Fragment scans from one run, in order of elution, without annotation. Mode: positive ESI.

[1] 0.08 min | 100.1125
55.0547 (999)
100.1091 (880)
83.0835 (759)
58.0648 (58)
53.0400 (26)

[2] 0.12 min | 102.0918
60.0449 (999)
102.0890 (740)
60.0818 (66)

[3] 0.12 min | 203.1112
82.9990 (999)
101.9512 (705)
143.0550 (585)
102.0900 (501)
143.0235 (501)
101.0093 (491)
83.0144 (229)
146.0712 (152)
102.9542 (142)
111.0019 (132)

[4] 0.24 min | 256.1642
239.1264 (999)
163.0675 (691)
154.9707 (536)
113.9459 (385)
105.0291 (290)
127.0794 (282)
214.1465 (172)
195.9429 (119)
195.9928 (88)
85.0371 (83)

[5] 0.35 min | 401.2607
401.2632 (999)
392.7467 (528)
318.9223 (356)
260.9267 (235)
236.9119 (142)
384.2537 (135)
383.2660 (120)
89.0590 (120)
136.9314 (72)
133.0887 (62)

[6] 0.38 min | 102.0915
60.0449 (999)
102.0886 (787)
60.0823 (71)
58.0670 (20)

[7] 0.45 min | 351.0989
351.0972 (999)
306.8689 (389)
112.8974 (142)
127.0833 (100)
128.9493 (50)

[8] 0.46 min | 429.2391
429.2366 (999)
412.1878 (559)
347.0733 (423)
341.0167 (314)
119.0889 (310)
147.0631 (138)
308.9493 (100)
105.0705 (87)
88.1094 (53)

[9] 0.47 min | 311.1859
311.1874 (999)
237.1130 (521)
209.1143 (421)
251.1797 (212)
294.1700 (122)
293.2097 (122)
123.0786 (119)
206.9261 (115)
293.1740 (92)
269.1609 (88)

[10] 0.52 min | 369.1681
105.0714 (999)
192.0987 (329)
119.0482 (156)
85.0268 (88)
83.0530 (43)

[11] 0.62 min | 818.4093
415.2115 (999)
432.2347 (641)
818.4171 (516)
387.1840 (415)
119.0830 (137)
404.2054 (124)
404.2388 (72)
267.1141 (58)
415.2569 (39)
404.1915 (29)

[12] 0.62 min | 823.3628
437.1915 (999)
823.3646 (408)
409.1634 (325)
763.1574 (23)

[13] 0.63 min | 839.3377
453.1624 (999)
464.3690 (708)
463.3701 (605)
425.1385 (411)
839.3431 (180)
463.3503 (161)
409.1763 (119)
88.1131 (45)
453.2430 (31)

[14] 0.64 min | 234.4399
86.0981 (999)
217.1083 (643)
173.0838 (163)
111.0460 (117)
58.0688 (60)
113.9515 (54)
111.0627 (47)
155.0658 (42)
55.0555 (42)
217.1549 (33)

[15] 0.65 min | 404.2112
387.1906 (999)
331.1295 (608)
175.0145 (153)
404.2148 (87)
105.0698 (64)
275.0681 (55)
121.0652 (37)
231.0778 (28)
267.1211 (21)

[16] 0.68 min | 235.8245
86.0977 (999)
87.1008 (624)
58.0676 (74)
59.0698 (25)

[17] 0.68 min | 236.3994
86.0974 (999)
87.1004 (720)
58.0678 (103)
59.0706 (39)

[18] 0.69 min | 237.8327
87.1011 (999)
86.0970 (646)
88.1065 (558)
221.1458 (198)
221.1609 (198)
89.1044 (42)

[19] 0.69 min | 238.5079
87.0995 (999)
86.0971 (728)
88.1042 (256)
196.1407 (105)
58.0697 (98)
59.0703 (66)
59.0764 (66)
84.0791 (59)
112.0464 (57)
89.1086 (40)

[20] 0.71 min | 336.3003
235.1798 (999)
102.1284 (187)
86.0972 (133)
336.2988 (35)

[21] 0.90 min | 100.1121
55.0574 (999)
100.1143 (762)
83.0871 (740)
53.0423 (40)
58.0669 (40)

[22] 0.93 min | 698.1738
638.1519 (999)
698.1772 (351)
521.1340 (108)
594.1630 (93)
656.1688 (49)
594.1828 (41)
656.1451 (33)
498.1432 (22)

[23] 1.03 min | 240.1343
240.1330 (999)
127.0869 (727)
85.0407 (320)
198.0912 (178)
180.9819 (76)
149.0221 (55)
105.0363 (36)
84.0846 (26)
77.0451 (25)
223.1524 (21)

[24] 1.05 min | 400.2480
88.1128 (999)
341.2562 (87)
85.0281 (77)
339.9973 (70)
339.9708 (61)
219.9194 (56)
60.0859 (51)
323.2293 (51)
295.9896 (49)
339.9349 (35)

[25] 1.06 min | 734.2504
616.1727 (999)
674.2211 (199)
638.1559 (62)
638.1409 (43)
594.1643 (41)
734.2566 (35)
654.1321 (25)
617.1741 (24)
674.2659 (23)

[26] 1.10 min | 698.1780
638.1556 (999)
698.1760 (424)
594.1635 (213)
521.1368 (124)
656.1699 (60)
579.1435 (26)

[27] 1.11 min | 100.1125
55.0569 (999)
100.1138 (724)
83.0871 (641)
58.0667 (44)
53.0403 (28)

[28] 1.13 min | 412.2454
412.2467 (999)
100.1138 (664)
83.0877 (143)
395.2862 (52)
371.1653 (50)

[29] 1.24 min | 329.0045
329.0078 (999)
98.9838 (837)
174.9906 (385)
176.9921 (270)
250.9984 (175)
252.9999 (161)
98.9986 (138)
312.1801 (98)
176.9805 (95)
252.9883 (88)

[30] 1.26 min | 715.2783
616.1748 (999)
655.1269 (455)
715.2850 (63)

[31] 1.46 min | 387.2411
267.1620 (999)
327.1790 (148)
327.0771 (116)
327.2180 (60)
173.1318 (38)
387.2373 (35)
98.9759 (32)
285.1661 (27)

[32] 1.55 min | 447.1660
447.1674 (999)
267.1627 (999)
327.1860 (378)
327.2218 (115)
391.1051 (83)
223.0527 (69)
259.0146 (53)
285.1786 (45)
387.2470 (41)
343.0620 (37)

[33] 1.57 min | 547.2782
547.2806 (999)
383.1403 (386)
489.2718 (194)
530.3700 (158)
487.2072 (72)
119.0858 (66)
530.3851 (63)
59.0643 (61)
133.0826 (51)
487.1387 (48)

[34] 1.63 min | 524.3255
524.3229 (999)
465.2479 (341)
321.2090 (294)
363.2185 (63)
182.9945 (63)
184.0729 (56)
361.2433 (24)
98.9744 (16)
464.2982 (11)
100.1140 (10)

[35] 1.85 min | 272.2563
272.2583 (999)
254.2451 (967)
255.2350 (152)
237.2272 (132)
255.1934 (94)
237.2001 (79)
100.0779 (69)
255.1443 (58)
219.2080 (54)
98.9756 (45)

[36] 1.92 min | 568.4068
510.3536 (999)
568.4059 (113)
184.0723 (108)
492.3438 (64)
104.1076 (23)

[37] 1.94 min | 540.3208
540.3131 (999)
203.0004 (158)

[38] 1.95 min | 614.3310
532.3313 (999)
555.1657 (956)
614.3313 (916)
473.2613 (374)
451.2220 (231)
554.3151 (172)
496.1497 (145)
415.2561 (90)
597.4588 (66)
104.1086 (55)

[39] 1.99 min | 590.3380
435.1665 (999)
590.3325 (786)
532.3391 (769)
473.2607 (445)
491.2312 (266)
229.0021 (249)
530.1268 (67)
104.1051 (55)
100.1125 (51)
165.0286 (46)

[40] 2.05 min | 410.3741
410.3741 (999)
59.0629 (301)
375.2518 (100)
393.2968 (91)
149.0226 (37)
88.1130 (23)
132.1432 (19)
392.3258 (14)
71.0895 (10)
151.0745 (9)

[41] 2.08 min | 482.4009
482.4056 (999)
283.1731 (547)
465.3762 (296)
133.0869 (112)
465.1206 (102)
89.0597 (94)
221.1440 (75)
465.1548 (69)
480.8686 (64)
281.0572 (55)

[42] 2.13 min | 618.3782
618.3777 (999)
88.1128 (204)
559.1658 (156)
500.1552 (21)
558.1561 (20)
499.1419 (13)
531.2690 (12)
498.1499 (11)

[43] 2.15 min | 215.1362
113.9510 (999)
154.9774 (706)
174.0106 (140)
131.9619 (120)
173.1258 (115)
69.9622 (106)
131.0822 (73)
156.0003 (66)
71.9393 (45)
89.0369 (40)

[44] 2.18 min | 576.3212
576.3256 (999)
531.2742 (222)
88.1129 (165)
119.0855 (95)
397.1978 (43)
412.1754 (41)
411.1699 (26)
453.1748 (25)
263.1303 (20)
133.0651 (19)

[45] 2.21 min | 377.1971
256.9628 (999)
377.1978 (957)
295.1942 (155)
317.0227 (70)
214.9524 (64)
147.0208 (42)
321.0273 (35)
196.9167 (32)
98.9757 (25)

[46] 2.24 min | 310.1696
310.1721 (999)
293.2037 (212)
293.1777 (177)
268.1210 (135)
236.1340 (64)
155.0807 (51)
227.1477 (31)
101.0641 (21)

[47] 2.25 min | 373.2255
295.1958 (999)
355.2531 (214)
355.2090 (142)
313.0990 (100)
271.9467 (93)
356.1158 (53)
332.2669 (34)

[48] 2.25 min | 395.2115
335.1848 (999)
313.1731 (521)
313.1563 (410)
354.2010 (336)
378.3294 (322)
377.2360 (270)
395.2168 (171)
156.9797 (149)
173.0011 (130)
173.0162 (130)

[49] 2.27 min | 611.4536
295.1940 (999)
551.4329 (984)
355.2222 (59)
313.2027 (30)
356.0673 (23)

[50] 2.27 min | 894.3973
894.3939 (999)
638.1561 (863)
594.1700 (104)
521.1405 (62)
656.1708 (40)

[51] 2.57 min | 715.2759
616.1791 (999)
655.1249 (334)
715.2841 (111)
614.1702 (56)
655.1672 (31)
654.1295 (29)

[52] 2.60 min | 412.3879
412.3872 (999)
100.1151 (351)
59.0636 (172)
395.2872 (144)
209.1572 (136)
88.1135 (132)
181.0889 (127)
395.2666 (115)
371.2302 (84)
395.3812 (72)

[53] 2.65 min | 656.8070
637.3033 (999)
639.3076 (897)
640.3120 (451)
581.2389 (369)
583.2458 (362)
656.8056 (261)
584.2523 (146)
638.3048 (123)
582.2380 (95)
654.3247 (95)

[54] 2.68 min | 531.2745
531.2693 (999)
119.0849 (370)
263.1299 (179)
133.0637 (117)
411.1734 (101)
397.2021 (89)
119.0988 (50)
411.1947 (40)
309.2110 (35)
307.1149 (35)

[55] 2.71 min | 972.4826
637.3010 (999)
654.3290 (275)
972.4752 (194)
581.2386 (168)
638.3051 (94)
655.3314 (35)
525.1756 (20)

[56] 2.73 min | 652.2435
616.1720 (999)
635.2847 (978)
555.1448 (508)
592.4739 (420)
487.9590 (381)
307.7975 (227)
581.2574 (104)

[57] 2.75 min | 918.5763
637.3018 (999)
918.5731 (864)
581.2405 (318)
915.6789 (32)
525.1878 (28)

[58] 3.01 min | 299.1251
130.9374 (999)
186.9996 (985)
243.0638 (525)
299.1281 (434)
96.9536 (240)
112.9237 (46)
178.9711 (43)
180.9715 (29)
153.0168 (29)

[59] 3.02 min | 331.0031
98.9843 (999)
331.0019 (736)
252.9995 (479)
176.9901 (428)
149.0248 (221)
150.0263 (190)
91.0554 (189)
314.1420 (163)
206.0870 (161)
174.9890 (152)

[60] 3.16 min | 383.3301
323.2248 (999)
383.3286 (544)
309.2059 (36)
341.2369 (25)

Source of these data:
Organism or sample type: Homo sapiens
Sample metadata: material: plasma
Project: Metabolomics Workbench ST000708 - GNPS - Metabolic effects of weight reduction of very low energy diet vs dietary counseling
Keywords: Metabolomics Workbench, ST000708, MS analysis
